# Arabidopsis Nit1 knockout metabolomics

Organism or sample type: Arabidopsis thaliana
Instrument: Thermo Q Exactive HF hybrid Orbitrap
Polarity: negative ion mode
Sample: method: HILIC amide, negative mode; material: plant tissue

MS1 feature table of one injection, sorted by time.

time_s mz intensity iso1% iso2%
487 72.992 5.5e5 - -
487 269.070 5.3e5 9 -
487 389.131 5.1e5 - -
487 419.141 4.9e5 - -
487 175.060 4.8e5 - -
487 375.060 4.7e5 - -
487 255.000 4.5e5 - -
487 285.086 4.4e5 - -
487 244.960 3.9e5 - -
487 184.024 3.8e5 - -
487 419.047 3.5e5 - -
487 305.045 3.4e5 - -
487 271.010 3.2e5 - -
487 88.987 3.1e5 - -
487 253.039 3.1e5 - -
487 345.104 3.0e5 - -
487 85.028 3.0e5 - -
487 505.178 2.8e5 - -
487 487.131 2.7e5 - -
487 291.048 2.6e5 - -
487 291.036 2.6e5 - -
488 132.984 9.8e5 - -
488 358.099 4.2e5 - -
488 72.008 4.1e5 - -
488 103.002 3.8e5 - -
488 375.115 3.7e5 - -
488 252.026 3.5e5 - -
488 74.023 3.4e6 - -
488 119.053 2.9e6 13 -
488 129.018 1.4e6 8 -
488 133.041 1.2e6 - -
488 133.008 9.5e5 - -
488 320.054 7.7e5 - -
488 259.091 7.2e5 - -
488 131.034 6.7e5 - -
488 230.043 5.9e5 - -
488 204.087 5.3e5 - -
488 351.130 5.0e5 - -
488 209.120 2.8e5 - -
488 209.078 2.6e5 - -
